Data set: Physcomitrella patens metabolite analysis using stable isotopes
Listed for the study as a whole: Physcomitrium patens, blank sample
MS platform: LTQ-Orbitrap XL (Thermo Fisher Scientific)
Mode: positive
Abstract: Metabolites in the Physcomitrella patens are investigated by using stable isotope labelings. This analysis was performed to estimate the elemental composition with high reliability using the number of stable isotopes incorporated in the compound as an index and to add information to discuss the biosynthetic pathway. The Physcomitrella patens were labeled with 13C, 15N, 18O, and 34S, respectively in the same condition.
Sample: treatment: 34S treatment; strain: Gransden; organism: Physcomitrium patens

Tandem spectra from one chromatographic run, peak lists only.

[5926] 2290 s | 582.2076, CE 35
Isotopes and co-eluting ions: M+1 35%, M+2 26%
mass	Relative intensity (%)
207.0827	1.9
223.0690	4.4
281.0685	2.2
297.0009	1.6
355.1293	11.9
370.9653	100.0
444.8766	1.6
503.0641	1.4
518.8166	10.8
536.3185	1.2
563.5635	1.9

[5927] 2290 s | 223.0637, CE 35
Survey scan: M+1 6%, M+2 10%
mass	Relative intensity (%)
207.0626	100.0
209.0306	9.2

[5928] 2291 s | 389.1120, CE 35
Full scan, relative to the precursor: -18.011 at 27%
mass	Relative intensity (%)
133.1205	2.8
149.1055	12.1
166.9044	8.2
223.2287	8.1
281.1189	5.1
297.0193	100.0
307.2514	1.2
313.0258	1.7
324.9737	6.2
326.0279	1.5
342.9154	3.6
344.0221	2.9
353.3548	1.5
370.9716	17.8

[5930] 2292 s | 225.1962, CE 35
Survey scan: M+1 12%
mass	Relative intensity (%)
100.1135	100.0
182.9955	40.6
183.9691	7.1
185.0007	2.6
200.8958	1.7
207.2491	9.8
208.1709	47.2
209.0614	26.3
210.0270	6.6
211.0085	2.7

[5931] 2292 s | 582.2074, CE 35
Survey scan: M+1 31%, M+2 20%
mass	Relative intensity (%)
207.0655	2.8
223.1534	3.2
267.0466	1.1
281.0994	3.0
355.2710	13.7
370.9286	100.0
445.0320	1.6
502.8696	1.1
518.7053	10.0
536.4731	1.6
563.4750	1.1

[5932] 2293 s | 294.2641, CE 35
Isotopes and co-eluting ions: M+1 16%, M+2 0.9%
mass	Relative intensity (%)
173.1894	2.8
249.1483	100.0
276.2081	2.3

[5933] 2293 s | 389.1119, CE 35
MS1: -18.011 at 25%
mass	Relative intensity (%)
133.0655	2.3
149.1871	11.2
166.8960	6.4
223.0462	3.9
281.1687	5.0
285.1047	1.4
297.0240	100.0
305.1875	1.1
325.1758	7.2
326.2513	1.0
342.9000	5.5
343.9187	2.1
347.9388	2.0
371.2174	20.7

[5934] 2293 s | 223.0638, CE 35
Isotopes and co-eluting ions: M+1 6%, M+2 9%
mass	Relative intensity (%)
205.2287	1.3
207.0773	100.0
209.0376	9.5

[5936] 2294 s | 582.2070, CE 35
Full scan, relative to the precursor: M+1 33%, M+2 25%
mass	Relative intensity (%)
207.1236	2.4
223.1413	4.0
281.1572	2.2
296.9872	1.3
355.0291	10.5
356.1309	3.3
370.9437	100.0
372.0601	18.0
445.0064	2.3
518.3043	2.9
519.0119	11.1
519.9122	1.5
535.8221	2.0
537.1252	2.1
565.3457	1.7

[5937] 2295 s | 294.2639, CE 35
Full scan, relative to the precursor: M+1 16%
mass	Relative intensity (%)
173.1109	1.1
249.0693	100.0
276.2787	1.8

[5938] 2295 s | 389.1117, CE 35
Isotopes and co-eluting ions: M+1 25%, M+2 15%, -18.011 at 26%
mass	Relative intensity (%)
133.0424	3.7
149.1705	13.8
166.8932	9.4
223.1650	6.4
281.1019	5.5
296.9962	100.0
318.0998	1.7
325.0321	5.6
326.1754	2.4
342.7130	2.5
344.1714	2.7
370.3583	1.3
371.0210	17.9
371.9569	1.3

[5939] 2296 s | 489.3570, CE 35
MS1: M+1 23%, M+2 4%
mass	Relative intensity (%)
236.0786	1.1
364.2034	46.0
401.0121	2.6
425.8725	2.1
443.2197	26.1
444.0363	100.0
466.4101	1.5
471.3703	4.4

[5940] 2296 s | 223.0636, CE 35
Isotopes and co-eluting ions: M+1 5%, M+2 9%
mass	Relative intensity (%)
207.0625	100.0
209.0409	9.8

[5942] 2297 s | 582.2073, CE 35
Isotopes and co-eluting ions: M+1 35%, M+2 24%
mass	Relative intensity (%)
191.0165	1.1
207.0947	1.7
223.2046	3.6
281.0874	1.5
297.0558	1.3
355.1094	9.7
356.1417	3.0
370.9498	100.0
372.0588	15.9
518.8022	8.5
519.9774	2.9
536.0563	1.7
563.3351	1.5
565.5878	1.0

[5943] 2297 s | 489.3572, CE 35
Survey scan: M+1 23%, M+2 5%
mass	Relative intensity (%)
364.1530	54.5
364.7765	1.5
366.2243	1.2
379.3698	1.0
406.9198	1.3
426.2230	2.0
442.4294	6.6
443.2815	19.4
443.8914	100.0
471.2655	3.2

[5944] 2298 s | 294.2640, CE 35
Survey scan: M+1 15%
mass	Relative intensity (%)
173.1205	1.5
249.0651	100.0

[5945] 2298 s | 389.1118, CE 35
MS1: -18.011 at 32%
mass	Relative intensity (%)
133.1007	2.3
135.1760	1.9
149.0361	14.1
166.8639	8.7
223.1920	4.8
225.1062	1.5
257.1252	1.2
281.1479	8.4
296.9318	100.0
298.8768	1.0
309.2438	1.1
325.0645	4.1
326.2082	2.3
343.1314	7.1
344.3500	3.4
370.9097	23.5
383.2671	1.4

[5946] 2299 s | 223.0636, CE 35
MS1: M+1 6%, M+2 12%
mass	Relative intensity (%)
207.1083	100.0
208.9818	8.6

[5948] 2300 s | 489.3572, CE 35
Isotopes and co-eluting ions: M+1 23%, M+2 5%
mass	Relative intensity (%)
364.2172	32.7
425.0730	2.1
427.0437	1.2
442.0703	4.0
443.1484	24.3
443.8694	100.0
444.9038	2.7
471.1132	2.0

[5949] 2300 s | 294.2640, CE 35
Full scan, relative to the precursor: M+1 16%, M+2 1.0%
mass	Relative intensity (%)
173.0525	2.2
249.0284	100.0

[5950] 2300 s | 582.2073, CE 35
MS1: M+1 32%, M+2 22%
mass	Relative intensity (%)
207.1808	1.7
223.0576	3.6
281.1208	1.3
297.0277	1.6
355.0912	17.3
370.9541	100.0
444.8721	2.5
518.8876	12.2
535.6434	1.1
564.5157	1.4

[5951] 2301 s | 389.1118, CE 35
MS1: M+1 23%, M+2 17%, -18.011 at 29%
mass	Relative intensity (%)
133.0300	2.4
149.1309	10.7
223.0489	5.0
281.0587	3.5
296.9458	100.0
325.1731	5.0
326.1837	2.6
330.3492	1.4
342.8998	2.3
343.9032	3.6
370.9239	16.7

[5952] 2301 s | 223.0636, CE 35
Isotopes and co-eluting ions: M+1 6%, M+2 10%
mass	Relative intensity (%)
207.0952	100.0
209.0667	9.3

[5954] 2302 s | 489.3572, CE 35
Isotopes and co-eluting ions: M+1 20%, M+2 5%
mass	Relative intensity (%)
364.1693	26.9
425.2444	1.6
442.1699	3.9
443.0539	13.0
443.8508	100.0
445.1415	1.8
471.3077	1.5

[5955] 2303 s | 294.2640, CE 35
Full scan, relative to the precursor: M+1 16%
mass	Relative intensity (%)
173.1258	1.1
249.1547	100.0
276.2709	1.2

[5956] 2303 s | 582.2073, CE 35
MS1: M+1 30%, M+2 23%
mass	Relative intensity (%)
207.1439	1.9
223.1334	4.8
281.0235	1.6
296.8542	1.3
355.2110	16.1
370.9225	100.0
444.9617	1.1
518.9630	8.8
536.1592	1.1
563.3566	1.4

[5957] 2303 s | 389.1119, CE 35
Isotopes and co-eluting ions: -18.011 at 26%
mass	Relative intensity (%)
132.9894	2.1
149.1387	12.9
150.9412	1.1
166.8975	8.8
223.0991	4.7
281.1176	3.5
283.2679	1.1
297.0210	100.0
307.1060	2.3
325.0571	5.5
326.1109	1.6
342.9896	4.1
344.1061	4.4
357.1429	1.4
371.0256	17.2
379.3865	1.6

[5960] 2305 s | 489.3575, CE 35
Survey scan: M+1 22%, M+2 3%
mass	Relative intensity (%)
364.1681	33.3
424.6749	1.1
441.8709	1.7
443.1818	31.7
443.9182	100.0
445.1380	2.1

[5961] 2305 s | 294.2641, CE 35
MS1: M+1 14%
mass	Relative intensity (%)
173.0595	1.7
249.0830	100.0

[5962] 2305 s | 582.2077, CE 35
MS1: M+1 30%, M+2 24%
mass	Relative intensity (%)
207.0559	3.0
223.1262	3.5
281.1334	1.9
296.9242	1.2
355.1036	15.8
371.0022	100.0
444.8030	1.4
518.7781	10.2
536.3022	1.7

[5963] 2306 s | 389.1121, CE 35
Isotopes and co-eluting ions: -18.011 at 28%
mass	Relative intensity (%)
133.0903	3.1
149.1808	14.3
167.1024	7.0
223.1321	6.4
267.3159	1.0
278.8799	1.2
281.0719	3.9
297.0478	100.0
325.0189	7.1
326.0000	1.6
328.8168	1.0
342.9964	5.9
343.9204	1.2
353.2192	1.1
370.2090	3.2
370.9824	15.5
372.1822	1.6

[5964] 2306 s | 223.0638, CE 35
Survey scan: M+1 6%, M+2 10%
mass	Relative intensity (%)
207.0775	100.0
209.1173	10.2
214.1882	1.1

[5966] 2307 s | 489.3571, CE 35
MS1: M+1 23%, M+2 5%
mass	Relative intensity (%)
364.2474	28.4
424.9217	1.7
441.6529	2.0
443.2482	15.4
443.9155	100.0
444.9864	1.2
471.3063	1.1

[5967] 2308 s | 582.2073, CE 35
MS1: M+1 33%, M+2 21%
mass	Relative intensity (%)
207.1347	2.9
223.2021	4.0
281.0515	4.1
296.9565	3.0
314.3412	1.0
355.1835	16.0
370.8989	100.0
445.1318	2.0
502.8608	1.4
518.7657	16.1
535.8278	1.4
536.5288	1.2
563.4036	1.4

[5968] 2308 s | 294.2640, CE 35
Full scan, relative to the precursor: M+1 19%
mass	Relative intensity (%)
173.1607	1.3
249.0750	100.0
276.3024	1.7

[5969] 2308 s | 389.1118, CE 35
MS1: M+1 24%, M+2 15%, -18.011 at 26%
mass	Relative intensity (%)
133.0494	2.0
149.0484	11.8
166.8859	7.8
223.0772	6.4
281.0821	3.4
296.9360	100.0
298.8884	1.4
325.0631	6.7
326.0971	3.3
343.0546	8.6
344.0345	1.6
348.0331	2.5
371.0020	24.2

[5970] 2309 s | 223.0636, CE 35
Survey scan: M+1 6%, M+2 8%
mass	Relative intensity (%)
207.0634	100.0
209.0833	8.2

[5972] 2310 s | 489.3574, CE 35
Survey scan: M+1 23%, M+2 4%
mass	Relative intensity (%)
364.2119	35.0
425.1675	1.1
441.9810	2.9
443.2058	31.0
443.8884	100.0
444.8914	1.7
471.3840	1.3

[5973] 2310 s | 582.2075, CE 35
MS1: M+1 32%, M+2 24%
mass	Relative intensity (%)
207.1352	1.9
223.1026	4.5
281.2834	1.2
297.1179	1.4
355.2090	12.6
371.0483	100.0
445.0782	1.8
502.9526	1.0
518.8629	13.1
536.1606	1.2
563.3788	1.1

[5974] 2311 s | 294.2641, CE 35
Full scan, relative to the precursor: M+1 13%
mass	Relative intensity (%)
172.9628	1.5
249.0555	100.0

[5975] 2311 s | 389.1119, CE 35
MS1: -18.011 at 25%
mass	Relative intensity (%)
133.1048	1.9
149.1433	12.0
166.8886	5.6
223.1151	6.2
281.1958	6.2
297.0302	100.0
324.9575	5.1
326.0131	2.7
343.1911	6.4
344.0533	2.8
370.9394	18.2

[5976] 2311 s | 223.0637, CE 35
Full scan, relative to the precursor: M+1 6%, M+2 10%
mass	Relative intensity (%)
207.0599	100.0
209.0972	7.4

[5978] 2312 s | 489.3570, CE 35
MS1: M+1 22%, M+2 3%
mass	Relative intensity (%)
364.1703	34.2
424.7747	1.4
441.9443	2.9
443.1297	27.0
443.8611	100.0
444.9804	1.6
470.2091	1.0

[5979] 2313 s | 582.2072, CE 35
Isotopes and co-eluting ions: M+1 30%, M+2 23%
mass	Relative intensity (%)
207.1403	1.1
223.1171	3.9
281.2045	2.6
355.1306	14.1
370.9841	100.0
444.9023	2.3
518.9111	10.3
536.6314	1.8

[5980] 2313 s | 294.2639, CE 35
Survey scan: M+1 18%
mass	Relative intensity (%)
173.0248	1.2
249.1562	100.0
276.2457	1.3

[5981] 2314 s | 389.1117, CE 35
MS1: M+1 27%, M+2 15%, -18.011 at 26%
mass	Relative intensity (%)
133.0392	1.7
149.0988	12.2
166.9732	8.1
223.0650	4.8
260.1153	1.9
279.3233	1.2
280.9395	1.2
296.9520	100.0
307.2499	1.5
325.1629	5.3
326.0614	2.8
343.1113	5.4
343.8535	2.2
347.8845	1.5
353.2638	1.6
357.3175	1.2
371.1996	15.4
379.8841	1.1

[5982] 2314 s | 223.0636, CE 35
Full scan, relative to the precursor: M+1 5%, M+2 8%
mass	Relative intensity (%)
207.0917	100.0
209.1342	8.0

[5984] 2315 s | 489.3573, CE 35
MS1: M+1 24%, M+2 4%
mass	Relative intensity (%)
364.1486	34.0
365.0438	1.1
407.0274	1.1
425.0891	2.4
441.3453	1.4
442.2824	4.2
443.3243	37.4
443.9309	100.0
445.0401	2.0

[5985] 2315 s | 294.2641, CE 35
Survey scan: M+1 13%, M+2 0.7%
mass	Relative intensity (%)
173.1487	2.7
249.1102	100.0
276.1815	1.6

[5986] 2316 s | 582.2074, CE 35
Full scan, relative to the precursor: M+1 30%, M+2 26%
mass	Relative intensity (%)
207.1547	1.6
223.1505	3.9
281.1595	2.6
297.0583	1.6
355.1424	15.2
370.9681	100.0
444.9128	2.3
518.9089	12.7
536.3101	1.6
563.4805	1.6

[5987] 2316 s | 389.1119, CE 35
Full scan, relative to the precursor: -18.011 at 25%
mass	Relative intensity (%)
133.0802	1.6
149.1119	15.9
151.0447	1.4
166.8916	9.9
223.0660	7.0
281.0467	6.4
283.0392	1.7
296.9530	100.0
297.7654	1.2
307.1633	2.1
308.3185	1.0
325.1630	6.5
326.2896	1.2
343.2110	6.5
344.1268	3.1
347.7814	2.6
370.9396	11.5

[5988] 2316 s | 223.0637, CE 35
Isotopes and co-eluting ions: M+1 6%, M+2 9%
mass	Relative intensity (%)
207.0419	100.0
209.0010	8.1

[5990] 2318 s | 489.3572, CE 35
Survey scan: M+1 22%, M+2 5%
mass	Relative intensity (%)
364.1675	28.1
424.9452	2.1
442.1253	4.1
443.0948	16.7
443.8820	100.0
444.8855	1.6
471.1148	1.4

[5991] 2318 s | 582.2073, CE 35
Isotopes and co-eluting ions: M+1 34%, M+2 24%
mass	Relative intensity (%)
207.1029	1.9
223.0031	4.8
281.2637	1.6
297.0549	1.9
355.1653	13.6
371.0049	100.0
445.0929	2.2
518.2415	1.9
518.8455	11.2
536.0869	3.4

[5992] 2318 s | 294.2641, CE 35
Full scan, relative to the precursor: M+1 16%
mass	Relative intensity (%)
249.1049	100.0
276.2926	1.6

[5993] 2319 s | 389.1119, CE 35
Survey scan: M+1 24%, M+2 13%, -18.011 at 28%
mass	Relative intensity (%)
133.1615	2.0
137.0111	1.0
149.0832	10.1
166.8578	5.8
223.1522	4.4
251.2262	1.2
281.1941	2.0
296.8912	100.0
297.7034	1.1
325.1541	7.6
326.2163	1.3
342.9582	4.5
344.2653	3.4
370.0592	3.1
371.1043	15.1

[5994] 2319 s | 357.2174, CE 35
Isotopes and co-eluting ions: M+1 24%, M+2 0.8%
mass	Relative intensity (%)
121.0197	46.7
139.1538	100.0
219.1999	38.4
263.2161	2.8
267.1384	2.6
268.0399	1.7
269.0773	11.8
287.0237	1.7
311.1649	1.1
312.1065	2.8
339.3404	16.5
341.0168	1.5

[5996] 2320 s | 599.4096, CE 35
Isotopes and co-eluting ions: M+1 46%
mass	Relative intensity (%)
203.1430	2.8
221.2259	14.0
233.2255	3.6
281.2850	3.9
299.2092	2.9
364.1734	4.7
377.2524	5.4
391.3530	4.9
415.3623	3.1
441.4453	8.1
489.3848	3.2
493.2532	3.9
507.3352	100.0
508.3451	20.2
563.3570	5.6
564.3696	2.4
581.4090	29.9
582.5541	13.4

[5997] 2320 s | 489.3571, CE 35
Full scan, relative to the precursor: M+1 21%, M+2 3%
mass	Relative intensity (%)
336.2864	1.7
364.1598	49.7
425.7229	1.3
442.2713	2.8
443.2232	34.0
443.9023	100.0
471.3936	5.4

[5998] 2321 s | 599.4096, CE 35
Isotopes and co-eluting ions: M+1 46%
mass	Relative intensity (%)
209.1795	4.2
221.2299	13.7
222.0795	5.8
233.1636	4.2
360.4144	3.8
364.2410	4.0
365.3900	4.6
377.2988	6.0
378.3838	4.4
392.3066	5.3
441.4266	6.4
442.4066	3.6
507.3621	46.3
508.3162	100.0
563.3596	6.9
564.4782	9.9
581.5081	38.4
582.4378	44.3

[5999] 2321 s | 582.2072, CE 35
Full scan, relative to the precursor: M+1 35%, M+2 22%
mass	Relative intensity (%)
207.1230	2.5
223.1327	4.1
267.2020	1.1
281.2363	2.4
296.9364	1.4
355.2197	13.7
371.0222	100.0
445.0699	1.2
518.7764	10.5
536.4357	1.8

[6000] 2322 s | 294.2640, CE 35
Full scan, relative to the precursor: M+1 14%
mass	Relative intensity (%)
173.0424	2.0
249.0861	100.0
253.0757	1.3
276.2879	2.0

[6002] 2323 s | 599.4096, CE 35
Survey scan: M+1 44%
mass	Relative intensity (%)
209.1499	4.2
221.1651	14.5
237.1528	3.8
281.1291	5.4
299.3654	2.9
364.2678	5.8
365.4095	3.3
377.2354	4.3
391.3608	4.3
415.4333	3.3
441.3336	7.1
489.3073	4.1
493.3243	4.5
507.3667	100.0
508.4596	22.2
563.3959	6.9
581.3950	32.5
582.5273	14.4

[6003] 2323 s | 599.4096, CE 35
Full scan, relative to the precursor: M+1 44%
mass	Relative intensity (%)
209.2448	4.4
221.1192	16.1
222.2221	4.9
233.2082	4.9
281.2035	4.1
287.3217	4.1
364.3335	5.0
365.3810	6.5
378.2794	4.8
391.2644	5.6
441.3102	5.3
442.3843	6.4
507.3683	57.4
508.3398	100.0
563.5262	9.1
564.4156	9.9
581.4327	43.7
582.3840	49.6

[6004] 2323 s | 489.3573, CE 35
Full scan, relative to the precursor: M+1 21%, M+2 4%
mass	Relative intensity (%)
361.0788	1.2
364.1633	45.1
401.0903	2.2
426.2260	1.8
427.0677	1.3
442.3355	4.3
443.0838	9.4
443.8232	100.0
471.1325	2.8

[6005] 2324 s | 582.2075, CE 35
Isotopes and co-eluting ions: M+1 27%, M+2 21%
mass	Relative intensity (%)
207.0909	1.7
223.1129	4.5
281.1603	2.2
297.0214	1.7
355.1328	13.9
370.9968	100.0
444.7919	3.1
502.9333	1.6
518.7404	13.2
563.9476	1.7

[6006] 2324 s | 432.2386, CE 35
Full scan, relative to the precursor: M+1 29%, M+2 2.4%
mass	Relative intensity (%)
263.2133	1.4
267.1323	3.4
281.1195	5.3
344.0941	1.3
369.1208	6.9
387.0558	100.0
414.1021	1.3

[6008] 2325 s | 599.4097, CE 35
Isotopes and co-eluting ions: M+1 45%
mass	Relative intensity (%)
221.1805	11.7
237.1614	3.1
259.1692	2.1
281.2083	4.2
299.3702	4.0
364.2583	4.9
365.4299	3.9
377.3300	4.3
391.4528	2.7
415.2621	2.1
441.4133	7.3
489.4874	2.4
493.4061	5.2
507.3420	100.0
508.4535	22.0
563.3626	6.4
581.3866	33.5
582.4485	11.2

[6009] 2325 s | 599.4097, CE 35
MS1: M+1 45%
mass	Relative intensity (%)
207.1903	4.6
221.1810	13.0
233.1395	4.1
281.2312	3.1
365.3387	4.9
377.2848	5.9
378.3365	6.6
391.3655	2.9
441.4789	5.1
442.4213	5.3
490.5859	3.1
507.4247	38.3
508.4329	100.0
546.4227	4.3
563.4394	3.1
564.4565	10.3
581.4227	17.2
582.4219	47.1

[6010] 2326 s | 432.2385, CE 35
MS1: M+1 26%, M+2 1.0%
mass	Relative intensity (%)
263.0801	1.5
267.0957	4.0
281.1045	6.6
344.2404	1.3
369.1114	6.6
387.0866	100.0

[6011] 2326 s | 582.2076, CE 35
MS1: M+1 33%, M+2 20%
mass	Relative intensity (%)
207.1308	2.9
223.1239	3.8
281.1190	1.6
296.8370	1.4
355.1492	15.0
370.9767	100.0
444.9420	1.5
518.7397	10.4
563.4963	1.6

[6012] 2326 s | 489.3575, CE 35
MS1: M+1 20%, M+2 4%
mass	Relative intensity (%)
364.1739	39.7
426.2651	2.6
441.9624	1.4
442.9583	12.5
443.9060	100.0
447.9417	2.0
470.7768	1.6
471.4312	6.2

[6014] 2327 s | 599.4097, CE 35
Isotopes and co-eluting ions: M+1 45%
mass	Relative intensity (%)
221.2617	13.8
233.2383	3.3
281.3041	4.8
287.2722	2.7
299.1917	4.1
364.3312	4.8
365.3489	3.7
377.2509	4.8
391.3426	3.9
415.4282	3.0
441.3539	7.2
489.5455	2.8
493.3234	3.5
507.3726	100.0
508.3796	20.1
563.3414	7.9
581.3841	30.2
582.4298	15.1

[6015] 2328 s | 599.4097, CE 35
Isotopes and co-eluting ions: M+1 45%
mass	Relative intensity (%)
207.2499	3.9
221.1476	15.6
222.2003	6.4
233.2115	3.9
281.2735	4.3
287.2559	4.1
365.4244	6.5
378.2448	5.7
391.4479	4.4
392.3477	5.0
441.4596	3.8
442.3510	7.1
494.3327	4.3
507.3692	52.2
508.3555	100.0
564.3039	11.7
581.4221	25.3
582.4291	48.5
